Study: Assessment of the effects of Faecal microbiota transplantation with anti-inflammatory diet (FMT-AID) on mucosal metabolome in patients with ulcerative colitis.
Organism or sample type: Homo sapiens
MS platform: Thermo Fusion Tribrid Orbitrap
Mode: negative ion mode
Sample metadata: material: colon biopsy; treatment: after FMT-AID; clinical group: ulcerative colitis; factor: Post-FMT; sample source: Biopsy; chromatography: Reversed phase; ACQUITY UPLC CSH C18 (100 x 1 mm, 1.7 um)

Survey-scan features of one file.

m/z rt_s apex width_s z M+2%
315.0498 120 1.5e4 19 - -
190.9904 120 1.2e4 23 - -
264.9811 120 9.1e3 30 - -
128.0520 121 6.5e4 14 - -
375.0260 121 6.1e4 18 1 -
358.0472 121 3.8e4 18 - -
216.9853 121 3.5e4 16 - -
173.0091 121 2.6e4 37 - -
248.9317 121 1.3e4 7 - -
409.0179 121 1.1e4 14 - -
175.0441 121 7.8e3 7 - -
257.9934 123 1.0e5 34 1 -
214.9882 123 9.8e4 18 - -
308.0544 123 3.9e4 14 - -
271.0574 123 2.8e4 25 - -
264.0103 123 2.7e4 32 - -
89.0340 123 1.0e4 7 - -
156.0301 123 8.4e3 115 - -
78.9187 123 7.1e3 11 - -
259.0074 125 2.7e4 32 - -
325.9808 125 2.2e4 30 - -
238.0254 125 1.8e4 12 - -
404.1312 125 1.2e4 28 - -
287.9415 125 9.3e3 35 - -
435.0897 125 8.1e3 11 - -
242.0073 127 7.3e4 12 - -
155.0097 127 3.4e4 37 - -
90.9941 127 3.3e4 11 - -
151.0218 127 1.8e4 18 - -
172.9623 127 1.5e4 16 - -
213.0018 127 1.4e4 35 - -
393.0618 127 1.2e4 28 - -
114.9897 127 1.1e4 9 - -
224.0235 127 1.0e4 64 - -
199.9415 127 9.3e3 23 - -
194.9059 127 7.4e3 34 - -
266.0284 129 4.1e4 21 - -
425.0054 129 2.3e4 16 - -
296.9995 129 1.8e4 74 - -
390.0631 129 1.7e4 62 - -
214.9289 129 1.4e4 14 - -
235.0395 129 1.4e4 87 - -
274.9725 129 1.4e4 51 - -
268.0441 129 1.4e4 18 - -
221.0780 129 1.3e4 16 - -
322.9888 129 1.2e4 21 - -
357.9243 129 1.1e4 14 - -
324.9876 129 1.1e4 16 - -
245.9469 129 1.1e4 39 - -
175.0723 129 1.0e4 7 - -
115.0058 129 8.7e3 14 - -
277.9367 129 8.1e3 12 - -
241.8922 129 7.9e3 18 - -
234.9626 129 7.9e3 12 - -
214.9963 129 7.7e3 9 - -
130.0589 129 6.6e3 14 - -
95.0249 129 6.3e3 16 - -
71.0137 130 9.0e4 23 - -
73.0293 130 4.1e4 16 - -
161.0091 130 3.2e4 25 - -
244.9617 130 2.8e4 27 - -
212.9807 130 1.8e4 20 - -
185.0068 130 1.8e4 14 - -
178.0179 130 1.3e4 76 - -
261.9419 130 1.2e4 30 - -
402.0113 130 6.8e3 16 - -
334.0159 130 6.7e3 11 - -
182.9911 132 9.6e4 25 - -
361.0891 132 6.2e4 27 1 -
151.0460 132 2.9e4 9 - -
151.0048 132 2.1e4 23 - -
231.0148 132 1.6e4 16 - -
247.0937 132 1.1e4 16 - -
200.9718 132 1.1e4 11 - -
194.9243 132 1.0e4 12 - -
199.9813 132 9.9e3 25 - -
280.9892 132 9.7e3 16 - -
251.9517 132 8.6e3 14 - -
335.8911 132 8.1e3 11 - -
160.0696 132 6.6e3 18 - -
91.0132 134 3.3e4 25 - -
267.0373 134 2.6e4 14 - -
176.0023 134 1.9e4 34 - -
250.9788 134 1.5e4 21 - -
269.0530 134 1.4e4 11 - -
327.9981 134 1.1e4 34 - -
101.9408 134 9.0e3 12 - -
443.1074 134 7.4e3 18 - -
261.8511 134 7.1e3 9 - -
302.0509 136 9.0e4 16 - -
250.9515 136 8.2e4 16 - -
303.0597 136 6.3e4 11 - -
249.0032 136 5.5e4 16 - -
280.9843 136 4.7e4 12 - -
325.0415 136 4.1e4 11 - -
108.0202 136 3.5e4 16 - -
289.0193 136 2.9e4 14 - -
287.0012 136 2.2e4 14 - -
236.0039 136 2.1e4 14 - -
270.9757 136 2.0e4 14 - -
